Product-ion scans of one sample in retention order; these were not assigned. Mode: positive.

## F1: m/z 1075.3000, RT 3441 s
248.935 = 2%; 250.971 = 4%; 266.997 = 4%; 281.008 = 8%; 282.076 = 6%; 283.124 = 3%; 284.040 = 2%; 324.918 = 2%; 328.178 = 2%; 341.085 = 6%; 342.091 = 3%; 344.075 = 4%; 355.073 = 26%; 356.107 = 21%; 357.118 = 9%; 358.084 = 7%; 371.220 = 2%; 372.133 = 4%; 418.013 = 2%; 429.159 = 18%; 431.230 = 9%; 432.096 = 6%; 445.179 = 4%; 446.148 = 6%; 447.145 = 4%; 503.176 = 12%; 504.213 = 12%; 505.211 = 16%; 506.196 = 10%; 579.228 = 4%; 1022.321 = 3%; 1024.180 = 6%; 1029.882 = 4%; 1037.859 = 3%; 1039.570 = 28%; 1040.265 = 100%

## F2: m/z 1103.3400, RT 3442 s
251.043 = 6%; 267.040 = 9%; 268.968 = 18%; 281.094 = 10%; 282.104 = 6%; 283.004 = 47%; 285.809 = 10%; 317.071 = 8%; 341.071 = 23%; 342.137 = 14%; 342.975 = 7%; 344.002 = 10%; 355.174 = 64%; 356.120 = 100%; 357.120 = 58%; 358.163 = 18%; 370.932 = 15%; 372.207 = 30%; 373.131 = 18%; 429.124 = 37%; 430.073 = 48%; 431.088 = 45%; 446.051 = 11%; 447.232 = 37%; 503.103 = 21%; 504.273 = 23%; 505.181 = 7%; 506.233 = 30%; 520.118 = 8%; 579.381 = 13%; 580.163 = 8%; 616.690 = 13%; 817.207 = 10%; 1038.819 = 8%; 1039.594 = 24%; 1040.430 = 74%

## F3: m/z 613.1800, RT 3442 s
149.045 = 41%; 150.043 = 10%; 151.042 = 13%; 167.055 = 8%; 221.084 = 43%; 222.085 = 27%; 223.080 = 20%; 224.082 = 7%; 239.094 = 20%; 240.095 = 15%; 241.091 = 10%; 267.999 = 7%; 281.051 = 14%; 282.052 = 19%; 283.048 = 16%; 284.048 = 10%; 285.009 = 36%; 286.010 = 33%; 287.006 = 43%; 288.007 = 23%; 299.061 = 15%; 300.062 = 18%; 301.059 = 20%; 302.059 = 12%; 346.976 = 7%; 355.070 = 39%; 356.070 = 91%; 357.067 = 97%; 358.068 = 100%; 401.985 = 9%; 402.982 = 14%; 403.982 = 18%; 417.035 = 10%; 418.034 = 13%; 420.993 = 10%; 421.993 = 10%

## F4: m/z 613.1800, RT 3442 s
221.070 = 5%; 222.149 = 4%; 223.066 = 3%; 224.014 = 1%; 267.079 = 1%; 269.047 = 2%; 281.065 = 4%; 282.031 = 4%; 283.071 = 5%; 284.068 = 3%; 355.106 = 43%; 356.116 = 71%; 357.100 = 100%; 358.056 = 73%; 358.696 = 4%; 371.130 = 2%; 372.130 = 3%; 373.106 = 5%; 374.117 = 4%; 418.153 = 2%; 492.196 = 1%; 579.183 = 3%; 580.153 = 11%; 595.136 = 3%; 596.169 = 6%

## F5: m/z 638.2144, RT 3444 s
146.974 = 8%; 169.052 = 9%; 183.136 = 9%; 211.161 = 6%; 227.289 = 5%; 229.171 = 6%; 283.273 = 24%; 284.282 = 6%; 293.192 = 6%; 309.222 = 46%; 310.349 = 23%; 312.314 = 6%; 328.283 = 5%; 342.236 = 5%; 344.294 = 9%; 355.038 = 44%; 357.431 = 6%; 381.408 = 15%; 429.040 = 14%; 439.376 = 5%; 454.337 = 6%; 457.678 = 5%; 497.437 = 13%; 498.459 = 7%; 519.166 = 48%; 549.880 = 11%; 561.269 = 5%; 577.373 = 11%; 581.307 = 100%; 582.303 = 93%; 592.843 = 35%; 593.693 = 28%; 596.555 = 6%; 603.764 = 6%; 620.177 = 45%; 621.301 = 42%

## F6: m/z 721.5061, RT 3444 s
91.061 = 1%; 106.903 = 1%; 125.000 = 1%; 131.098 = 1%; 146.948 = 1%; 184.073 = 100%; 185.077 = 30%; 186.077 = 18%; 187.080 = 2%; 203.867 = 1%; 357.897 = 2%; 403.767 = 1%; 495.256 = 3%; 632.194 = 1%

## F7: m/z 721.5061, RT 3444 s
183.999 = 100%; 185.028 = 26%; 186.080 = 25%; 187.020 = 4%; 459.518 = 1%; 478.428 = 2%; 480.442 = 9%; 481.392 = 3%; 482.387 = 1%; 541.437 = 2%; 542.389 = 2%; 552.541 = 3%; 573.809 = 2%; 578.567 = 4%; 579.664 = 6%; 580.611 = 12%; 597.663 = 4%; 647.488 = 1%; 661.611 = 4%; 664.334 = 3%; 675.877 = 4%; 703.688 = 3%

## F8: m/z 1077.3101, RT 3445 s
268.887 = 1%; 281.083 = 1%; 281.966 = 1%; 283.081 = 1%; 341.064 = 1%; 343.001 = 1%; 355.044 = 4%; 356.014 = 3%; 357.036 = 3%; 358.044 = 2%; 359.030 = 1%; 372.218 = 1%; 373.241 = 1%; 429.171 = 2%; 430.097 = 2%; 431.071 = 3%; 432.145 = 2%; 433.130 = 1%; 446.043 = 1%; 448.198 = 1%; 504.129 = 1%; 505.152 = 2%; 506.092 = 2%; 507.245 = 1%; 508.216 = 1%; 578.197 = 1%; 579.137 = 1%; 581.289 = 1%; 1026.139 = 1%; 1041.229 = 3%; 1042.266 = 23%; 1077.296 = 100%

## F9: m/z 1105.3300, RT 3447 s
282.119 = 38%; 282.977 = 20%; 325.984 = 15%; 328.126 = 33%; 329.934 = 18%; 342.024 = 20%; 343.967 = 24%; 355.175 = 66%; 356.115 = 60%; 357.090 = 100%; 358.005 = 55%; 371.154 = 27%; 373.151 = 32%; 375.094 = 16%; 418.186 = 16%; 429.242 = 36%; 430.149 = 38%; 431.160 = 69%; 432.155 = 40%; 433.165 = 68%; 446.102 = 16%; 447.192 = 47%; 448.204 = 32%; 503.170 = 21%; 503.993 = 13%; 505.207 = 91%; 506.254 = 51%; 520.023 = 15%; 580.027 = 22%; 588.936 = 12%; 699.464 = 21%; 804.699 = 15%; 819.117 = 22%; 1026.247 = 13%; 1034.800 = 36%; 1041.986 = 75%

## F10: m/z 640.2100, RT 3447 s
177.058 = 23%; 204.968 = 14%; 253.256 = 13%; 277.222 = 23%; 283.326 = 35%; 284.149 = 25%; 289.303 = 74%; 311.334 = 34%; 331.374 = 13%; 355.163 = 42%; 356.986 = 35%; 366.226 = 17%; 371.435 = 12%; 372.213 = 11%; 383.288 = 47%; 418.068 = 24%; 485.177 = 13%; 498.285 = 30%; 517.035 = 25%; 537.692 = 11%; 541.512 = 34%; 558.491 = 25%; 559.533 = 26%; 564.308 = 13%; 568.679 = 13%; 581.856 = 9%; 584.478 = 73%; 588.330 = 45%; 594.658 = 44%; 595.379 = 11%; 604.630 = 16%; 612.906 = 18%; 621.609 = 56%; 622.559 = 100%; 623.432 = 48%; 624.032 = 13%

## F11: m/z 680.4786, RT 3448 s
167.189 = 4%; 184.041 = 5%; 185.208 = 3%; 257.275 = 4%; 335.142 = 3%; 361.724 = 6%; 369.406 = 4%; 394.271 = 4%; 441.330 = 17%; 494.549 = 3%; 495.511 = 4%; 535.715 = 38%; 537.980 = 5%; 539.624 = 16%; 540.532 = 4%; 548.861 = 3%; 550.468 = 3%; 557.587 = 28%; 561.656 = 22%; 562.385 = 4%; 568.721 = 3%; 583.694 = 22%; 606.476 = 4%; 617.678 = 24%; 620.480 = 7%; 621.583 = 6%; 622.484 = 5%; 623.536 = 7%; 624.509 = 28%; 634.799 = 11%; 635.611 = 35%; 637.411 = 4%; 644.558 = 4%; 646.521 = 4%; 662.545 = 91%; 663.510 = 100%

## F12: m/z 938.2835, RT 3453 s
249.130 = 2%; 267.038 = 10%; 276.015 = 2%; 281.179 = 2%; 325.073 = 3%; 341.070 = 17%; 355.114 = 65%; 359.045 = 3%; 371.070 = 30%; 429.079 = 95%; 432.275 = 5%; 444.991 = 21%; 503.122 = 18%; 514.345 = 2%; 593.147 = 5%; 622.246 = 3%; 651.207 = 1%; 667.202 = 4%; 678.398 = 1%; 681.546 = 1%; 693.586 = 1%; 702.093 = 2%; 812.661 = 1%; 815.624 = 3%; 887.499 = 12%; 888.666 = 12%; 889.350 = 100%; 903.379 = 57%

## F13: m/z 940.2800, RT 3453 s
207.023 = 4%; 281.030 = 3%; 298.728 = 5%; 325.086 = 6%; 340.999 = 10%; 341.935 = 5%; 343.007 = 12%; 355.096 = 29%; 356.165 = 6%; 357.113 = 24%; 371.006 = 7%; 373.200 = 19%; 429.115 = 11%; 430.221 = 27%; 431.243 = 35%; 447.201 = 4%; 505.107 = 13%; 548.187 = 5%; 746.662 = 5%; 854.276 = 4%; 889.239 = 19%; 890.189 = 10%; 891.250 = 69%; 892.114 = 3%; 905.281 = 100%; 905.972 = 6%; 921.975 = 3%; 922.762 = 6%

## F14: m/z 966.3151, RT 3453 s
266.929 = 7%; 281.062 = 18%; 324.900 = 1%; 340.938 = 17%; 355.032 = 56%; 371.108 = 17%; 371.798 = 2%; 415.085 = 1%; 429.054 = 100%; 430.012 = 4%; 445.128 = 18%; 503.206 = 20%; 504.213 = 1%; 519.134 = 8%; 577.197 = 3%; 593.269 = 2%; 651.262 = 6%; 652.519 = 1%; 735.654 = 1%; 741.264 = 1%; 771.653 = 1%; 807.723 = 1%; 808.778 = 1%; 889.179 = 46%; 890.612 = 1%; 903.187 = 13%; 903.831 = 1%; 906.983 = 1%; 907.891 = 1%; 947.890 = 6%; 948.921 = 1%

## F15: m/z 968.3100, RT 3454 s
237.165 = 9%; 251.118 = 6%; 267.197 = 15%; 268.016 = 5%; 269.008 = 5%; 281.105 = 14%; 283.054 = 8%; 341.067 = 32%; 342.088 = 8%; 343.082 = 15%; 355.127 = 50%; 356.192 = 33%; 357.031 = 31%; 371.205 = 12%; 373.261 = 9%; 429.206 = 84%; 430.257 = 53%; 431.126 = 100%; 445.139 = 11%; 446.175 = 13%; 447.241 = 16%; 503.290 = 6%; 504.255 = 18%; 505.323 = 12%; 520.200 = 7%; 521.218 = 9%; 578.391 = 6%; 651.272 = 11%; 652.761 = 10%; 667.193 = 7%; 875.285 = 4%; 890.250 = 17%; 891.262 = 72%; 905.267 = 28%; 910.551 = 8%; 950.062 = 6%

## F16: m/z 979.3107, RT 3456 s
227.203 = 7%; 311.324 = 15%; 346.431 = 16%; 352.945 = 8%; 439.363 = 12%; 452.505 = 24%; 475.196 = 7%; 491.366 = 12%; 519.619 = 36%; 549.052 = 19%; 570.455 = 35%; 617.696 = 22%; 619.460 = 21%; 625.451 = 26%; 633.671 = 28%; 640.408 = 11%; 662.652 = 19%; 664.204 = 22%; 682.718 = 14%; 687.904 = 32%; 712.250 = 15%; 722.776 = 34%; 730.666 = 17%; 734.626 = 14%; 743.716 = 19%; 744.328 = 14%; 776.658 = 8%; 831.710 = 13%; 876.683 = 8%; 905.984 = 8%; 916.016 = 33%; 918.201 = 33%; 920.807 = 22%; 933.982 = 18%; 960.904 = 15%; 961.908 = 100%

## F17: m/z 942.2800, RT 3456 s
225.124 = 8%; 267.052 = 11%; 284.109 = 9%; 286.051 = 9%; 309.383 = 7%; 343.080 = 33%; 355.168 = 31%; 356.158 = 14%; 357.125 = 39%; 358.034 = 9%; 375.251 = 12%; 429.212 = 24%; 431.378 = 49%; 433.343 = 14%; 445.374 = 6%; 448.715 = 15%; 502.951 = 8%; 537.615 = 10%; 576.946 = 17%; 581.246 = 18%; 618.311 = 11%; 652.256 = 29%; 771.846 = 14%; 780.739 = 23%; 831.635 = 8%; 842.008 = 8%; 855.602 = 12%; 877.300 = 9%; 879.910 = 26%; 882.014 = 8%; 891.786 = 7%; 893.213 = 100%; 894.158 = 30%; 907.266 = 63%; 923.871 = 32%; 925.033 = 15%

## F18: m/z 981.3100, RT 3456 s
283.211 = 41%; 311.844 = 82%; 337.256 = 23%; 341.119 = 25%; 355.215 = 6%; 356.204 = 72%; 389.270 = 36%; 429.215 = 44%; 503.314 = 33%; 504.252 = 29%; 606.628 = 33%; 621.597 = 17%; 650.247 = 31%; 724.332 = 58%; 736.718 = 68%; 749.728 = 54%; 751.748 = 55%; 810.714 = 31%; 909.811 = 71%; 922.981 = 26%; 963.179 = 55%; 964.353 = 100%

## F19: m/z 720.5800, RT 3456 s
184.019 = 100%; 185.017 = 26%; 186.032 = 12%; 478.419 = 2%; 479.477 = 4%; 480.466 = 5%; 579.586 = 12%

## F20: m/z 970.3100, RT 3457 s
267.040 = 22%; 267.927 = 10%; 281.291 = 14%; 283.012 = 12%; 341.073 = 20%; 343.116 = 19%; 355.168 = 39%; 356.062 = 49%; 357.143 = 49%; 357.936 = 16%; 359.110 = 33%; 361.069 = 12%; 372.039 = 14%; 373.195 = 28%; 429.151 = 58%; 430.356 = 63%; 431.083 = 100%; 432.238 = 24%; 433.173 = 10%; 445.189 = 12%; 447.118 = 37%; 448.034 = 25%; 506.294 = 27%; 521.193 = 19%; 573.514 = 13%; 655.182 = 23%; 695.553 = 10%; 769.903 = 15%; 786.909 = 14%; 808.827 = 12%; 892.577 = 41%; 893.229 = 97%; 905.785 = 11%; 907.343 = 34%; 940.770 = 10%; 952.192 = 17%

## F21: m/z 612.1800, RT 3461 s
149.045 = 14%; 151.041 = 3%; 167.055 = 2%; 221.084 = 25%; 222.084 = 6%; 223.080 = 11%; 225.041 = 1%; 239.094 = 11%; 240.097 = 2%; 241.090 = 5%; 266.997 = 2%; 281.051 = 9%; 282.051 = 4%; 283.048 = 7%; 283.261 = 2%; 285.009 = 11%; 286.010 = 4%; 287.006 = 10%; 299.062 = 11%; 300.061 = 3%; 301.058 = 9%; 344.978 = 2%; 346.973 = 2%; 355.069 = 59%; 356.070 = 40%; 357.067 = 100%; 375.079 = 2%; 400.983 = 3%; 401.987 = 2%; 402.981 = 9%; 415.037 = 4%; 416.036 = 2%; 417.035 = 12%; 419.989 = 1%; 420.991 = 5%; 491.053 = 5%

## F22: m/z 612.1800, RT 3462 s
221.121 = 5%; 222.123 = 2%; 223.126 = 2%; 267.118 = 2%; 269.034 = 2%; 281.115 = 4%; 282.040 = 2%; 283.148 = 6%; 307.256 = 2%; 312.321 = 1%; 340.389 = 1%; 355.040 = 56%; 356.049 = 32%; 357.053 = 100%; 358.020 = 2%; 371.114 = 4%; 372.152 = 2%; 373.192 = 5%; 417.119 = 1%; 491.102 = 1%; 549.361 = 1%; 577.473 = 2%; 579.140 = 9%; 593.838 = 1%; 595.065 = 8%; 595.690 = 2%

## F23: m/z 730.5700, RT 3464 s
183.993 = 2%; 337.284 = 1%; 338.234 = 2%; 339.278 = 7%; 340.292 = 8%; 341.289 = 5%; 364.228 = 11%; 365.270 = 18%; 366.271 = 13%; 367.282 = 4%; 390.257 = 23%; 391.287 = 38%; 392.267 = 31%; 393.282 = 11%; 394.283 = 7%; 561.656 = 1%; 589.579 = 100%; 590.277 = 4%; 711.724 = 1%; 712.618 = 19%

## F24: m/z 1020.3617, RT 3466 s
239.029 = 24%; 371.176 = 21%; 372.155 = 18%; 391.264 = 21%; 409.263 = 19%; 498.462 = 17%; 526.520 = 24%; 569.640 = 17%; 573.617 = 31%; 616.648 = 17%; 680.677 = 21%; 732.839 = 23%; 737.666 = 17%; 780.865 = 22%; 798.052 = 30%; 829.801 = 38%; 835.046 = 27%; 840.763 = 25%; 887.698 = 25%; 910.712 = 21%; 917.283 = 21%; 925.262 = 31%; 938.808 = 35%; 940.100 = 23%; 946.900 = 26%; 957.905 = 30%; 959.415 = 35%; 960.773 = 40%; 963.810 = 26%; 974.726 = 32%; 976.051 = 24%; 983.911 = 49%; 988.871 = 22%; 1001.953 = 43%; 1003.038 = 100%; 1003.969 = 60%

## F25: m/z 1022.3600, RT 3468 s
293.931 = 20%; 498.328 = 26%; 511.300 = 40%; 531.300 = 23%; 550.995 = 23%; 553.438 = 25%; 574.109 = 30%; 585.061 = 20%; 591.223 = 32%; 672.065 = 32%; 683.279 = 40%; 693.171 = 26%; 713.187 = 41%; 757.694 = 22%; 773.922 = 31%; 804.482 = 20%; 820.999 = 25%; 824.630 = 19%; 836.693 = 25%; 840.242 = 19%; 863.161 = 32%; 871.644 = 23%; 891.406 = 24%; 925.033 = 23%; 934.350 = 46%; 948.891 = 26%; 962.516 = 25%; 963.827 = 31%; 964.915 = 33%; 967.510 = 21%; 968.709 = 27%; 984.729 = 20%; 990.729 = 23%; 1003.893 = 100%; 1004.943 = 40%; 1005.922 = 26%

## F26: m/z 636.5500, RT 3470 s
184.142 = 1%; 203.174 = 1%; 204.156 = 1%; 269.202 = 2%; 270.219 = 2%; 271.269 = 2%; 281.279 = 2%; 283.251 = 10%; 287.194 = 6%; 288.219 = 8%; 289.192 = 4%; 309.277 = 10%; 311.311 = 1%; 313.225 = 24%; 314.248 = 44%; 315.261 = 23%; 361.343 = 2%; 362.268 = 5%; 363.343 = 5%; 525.207 = 2%; 537.565 = 1%; 555.574 = 1%; 573.571 = 3%; 576.463 = 1%; 577.537 = 1%; 578.560 = 2%; 581.280 = 19%; 591.667 = 8%; 600.585 = 1%; 601.636 = 21%; 617.611 = 1%; 618.651 = 14%; 619.554 = 100%; 620.434 = 3%

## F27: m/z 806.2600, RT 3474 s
163.060 = 3%; 184.073 = 26%; 223.064 = 2%; 237.079 = 100%; 238.079 = 26%; 239.076 = 26%; 311.098 = 6%; 312.099 = 2%; 313.095 = 3%; 357.067 = 1%

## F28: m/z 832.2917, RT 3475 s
95.086 = 2%; 98.041 = 1%; 100.072 = 1%; 107.086 = 1%; 125.000 = 2%; 146.982 = 45%; 149.045 = 4%; 184.073 = 90%; 185.077 = 3%; 221.084 = 4%; 225.148 = 1%; 237.079 = 9%; 239.093 = 2%; 260.213 = 1%; 273.277 = 1%; 281.051 = 3%; 285.012 = 3%; 291.127 = 1%; 297.019 = 2%; 299.063 = 2%; 341.305 = 8%; 347.279 = 1%; 355.069 = 10%; 359.030 = 2%; 415.036 = 1%; 472.776 = 1%; 478.325 = 2%; 486.568 = 1%; 489.235 = 3%; 494.757 = 1%; 627.533 = 13%; 646.396 = 1%; 648.564 = 3%; 649.515 = 100%; 740.696 = 1%; 773.508 = 13%

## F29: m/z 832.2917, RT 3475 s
184.071 = 4%; 237.086 = 1%; 281.063 = 2%; 355.032 = 7%; 503.228 = 1%; 647.556 = 6%; 648.677 = 1%; 649.585 = 16%; 690.570 = 1%; 691.664 = 2%; 709.543 = 2%; 745.612 = 1%; 755.282 = 10%; 771.768 = 1%; 772.630 = 13%; 773.582 = 100%; 774.583 = 3%; 775.546 = 1%; 787.782 = 1%; 789.641 = 1%; 813.711 = 5%; 814.786 = 5%

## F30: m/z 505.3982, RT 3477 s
124.949 = 5%; 151.096 = 4%; 183.083 = 7%; 184.076 = 5%; 281.071 = 15%; 281.993 = 12%; 283.057 = 24%; 293.217 = 5%; 305.332 = 4%; 311.252 = 7%; 313.245 = 4%; 331.406 = 4%; 342.754 = 9%; 361.366 = 4%; 378.306 = 3%; 404.351 = 3%; 407.365 = 6%; 414.499 = 4%; 417.225 = 13%; 423.234 = 4%; 424.376 = 5%; 442.420 = 4%; 445.297 = 17%; 446.363 = 9%; 447.302 = 11%; 449.289 = 4%; 455.410 = 9%; 459.481 = 9%; 460.358 = 59%; 461.443 = 4%; 477.469 = 5%; 486.478 = 7%; 487.457 = 100%; 488.478 = 22%; 496.380 = 7%; 497.048 = 8%

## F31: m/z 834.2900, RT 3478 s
184.047 = 9%; 341.171 = 1%; 355.169 = 1%; 371.138 = 2%; 429.118 = 1%; 445.214 = 2%; 462.405 = 1%; 550.381 = 1%; 649.671 = 5%; 650.728 = 4%; 651.617 = 15%; 693.628 = 1%; 711.524 = 2%; 747.671 = 1%; 757.334 = 2%; 771.795 = 2%; 773.582 = 2%; 774.647 = 18%; 775.608 = 100%; 776.673 = 4%; 789.840 = 1%; 791.669 = 3%; 816.155 = 1%

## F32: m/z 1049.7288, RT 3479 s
365.217 = 1%; 498.385 = 2%; 522.430 = 2%; 550.394 = 62%; 606.765 = 1%; 660.776 = 1%; 674.381 = 1%; 725.425 = 1%; 759.866 = 2%; 766.727 = 2%; 768.322 = 38%; 786.697 = 2%; 819.609 = 1%; 826.688 = 1%; 836.636 = 3%; 892.767 = 2%; 902.168 = 1%; 948.730 = 1%; 973.937 = 2%; 984.942 = 1%; 985.883 = 2%; 986.611 = 31%; 1003.081 = 2%; 1004.678 = 100%; 1005.988 = 3%; 1015.193 = 1%; 1017.882 = 4%; 1031.973 = 5%; 1032.861 = 1%

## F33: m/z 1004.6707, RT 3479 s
219.115 = 21%; 325.211 = 6%; 365.323 = 8%; 383.951 = 16%; 439.435 = 4%; 456.261 = 5%; 466.309 = 4%; 484.315 = 3%; 494.313 = 12%; 512.392 = 3%; 550.354 = 21%; 568.419 = 14%; 602.338 = 13%; 616.533 = 4%; 640.426 = 12%; 646.413 = 5%; 674.407 = 9%; 696.410 = 7%; 730.546 = 8%; 752.535 = 5%; 764.578 = 4%; 768.528 = 4%; 780.565 = 5%; 786.649 = 50%; 808.542 = 7%; 820.625 = 11%; 834.608 = 16%; 836.478 = 7%; 864.615 = 3%; 890.725 = 3%; 892.608 = 18%; 923.805 = 3%; 946.726 = 5%; 948.634 = 100%; 986.722 = 15%; 987.811 = 3%

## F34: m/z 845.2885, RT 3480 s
184.076 = 12%; 185.164 = 1%; 310.141 = 1%; 562.312 = 1%; 564.427 = 2%; 576.178 = 1%; 605.711 = 1%; 628.750 = 1%; 661.025 = 2%; 661.684 = 10%; 663.680 = 4%; 678.498 = 1%; 704.773 = 5%; 705.686 = 100%; 723.617 = 1%; 757.771 = 1%; 774.800 = 1%; 783.856 = 3%; 786.520 = 13%; 787.656 = 25%; 800.809 = 3%; 801.875 = 2%; 802.863 = 5%; 803.738 = 2%; 809.905 = 1%; 828.250 = 10%

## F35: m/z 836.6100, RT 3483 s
184.002 = 65%; 341.353 = 1%; 524.490 = 1%; 650.715 = 2%; 651.594 = 100%; 652.582 = 14%; 653.552 = 6%; 713.607 = 1%; 749.594 = 1%; 759.199 = 1%; 773.734 = 1%; 775.676 = 6%; 776.607 = 69%; 777.621 = 30%; 778.634 = 8%; 793.579 = 1%; 818.751 = 2%

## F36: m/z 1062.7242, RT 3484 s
460.280 = 9%; 462.279 = 11%; 498.467 = 17%; 499.192 = 7%; 558.610 = 9%; 576.435 = 8%; 602.116 = 7%; 604.586 = 12%; 641.680 = 13%; 681.657 = 7%; 695.683 = 9%; 750.247 = 8%; 762.640 = 8%; 771.266 = 8%; 796.115 = 14%; 802.531 = 8%; 813.627 = 7%; 854.209 = 9%; 870.912 = 6%; 887.004 = 6%; 896.728 = 8%; 938.985 = 7%; 959.339 = 9%; 963.856 = 8%; 974.438 = 16%; 977.025 = 8%; 981.713 = 12%; 1000.065 = 21%; 1002.941 = 24%; 1004.847 = 22%; 1012.809 = 6%; 1014.032 = 6%; 1017.775 = 12%; 1026.945 = 10%; 1044.778 = 100%; 1050.883 = 14%

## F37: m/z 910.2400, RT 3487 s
149.045 = 17%; 151.042 = 3%; 167.055 = 3%; 184.073 = 6%; 221.083 = 3%; 223.063 = 24%; 224.065 = 4%; 225.044 = 16%; 227.037 = 3%; 266.998 = 7%; 268.992 = 4%; 281.051 = 29%; 282.052 = 10%; 283.018 = 14%; 283.047 = 11%; 285.009 = 47%; 286.010 = 14%; 287.007 = 11%; 297.082 = 3%; 299.061 = 34%; 300.062 = 15%; 301.059 = 14%; 341.018 = 28%; 342.018 = 12%; 343.016 = 13%; 355.070 = 100%; 356.070 = 49%; 357.068 = 51%; 359.028 = 32%; 360.029 = 16%; 361.026 = 22%; 371.101 = 4%; 415.036 = 3%; 429.089 = 9%; 430.089 = 5%; 431.084 = 7%

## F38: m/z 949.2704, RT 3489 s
282.261 = 9%; 325.315 = 10%; 513.373 = 10%; 579.694 = 10%; 601.540 = 11%; 611.388 = 12%; 632.619 = 10%; 634.659 = 10%; 638.338 = 11%; 669.621 = 15%; 699.914 = 14%; 719.594 = 12%; 734.867 = 11%; 756.284 = 10%; 761.680 = 10%; 767.708 = 14%; 776.778 = 9%; 782.048 = 11%; 809.703 = 21%; 831.869 = 12%; 861.027 = 11%; 864.814 = 10%; 868.825 = 11%; 873.838 = 15%; 885.880 = 21%; 886.953 = 15%; 889.038 = 16%; 889.739 = 59%; 903.069 = 16%; 904.002 = 20%; 914.164 = 17%; 915.844 = 11%; 917.851 = 9%; 930.963 = 32%; 931.933 = 100%; 932.783 = 22%

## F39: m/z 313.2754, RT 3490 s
81.081 = 21%; 83.076 = 18%; 89.090 = 2%; 95.080 = 36%; 97.123 = 14%; 103.100 = 3%; 109.083 = 40%; 111.043 = 9%; 123.093 = 30%; 125.144 = 11%; 129.135 = 2%; 136.985 = 16%; 149.036 = 4%; 151.121 = 11%; 165.213 = 8%; 171.154 = 4%; 179.212 = 2%; 181.151 = 3%; 183.174 = 4%; 195.156 = 3%; 201.228 = 4%; 205.045 = 21%; 213.212 = 4%; 221.208 = 13%; 225.203 = 5%; 239.221 = 91%; 253.182 = 27%; 257.261 = 100%; 267.202 = 6%; 268.298 = 4%; 271.192 = 21%; 277.017 = 5%; 281.230 = 7%; 285.265 = 2%; 295.337 = 41%; 296.297 = 6%

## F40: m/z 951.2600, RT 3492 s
344.181 = 23%; 418.133 = 33%; 507.173 = 22%; 565.374 = 59%; 570.395 = 41%; 589.632 = 98%; 596.621 = 30%; 607.325 = 22%; 611.475 = 25%; 633.438 = 18%; 640.562 = 8%; 667.468 = 71%; 668.255 = 53%; 710.403 = 48%; 714.622 = 27%; 726.536 = 27%; 791.057 = 53%; 815.766 = 20%; 825.680 = 49%; 840.499 = 40%; 864.261 = 61%; 866.769 = 16%; 869.958 = 52%; 884.659 = 9%; 888.678 = 29%; 891.739 = 61%; 892.864 = 100%; 895.718 = 65%; 918.974 = 26%; 924.597 = 36%; 933.722 = 83%

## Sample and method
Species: Mus musculus
Acquired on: LTQ Orbitrap Velos
Study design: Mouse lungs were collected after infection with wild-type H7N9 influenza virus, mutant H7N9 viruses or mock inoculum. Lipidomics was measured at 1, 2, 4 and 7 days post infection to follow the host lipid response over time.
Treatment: mock infection (PBS)
Method: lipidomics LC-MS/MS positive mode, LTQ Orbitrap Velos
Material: lung
Time: 1 days
Title: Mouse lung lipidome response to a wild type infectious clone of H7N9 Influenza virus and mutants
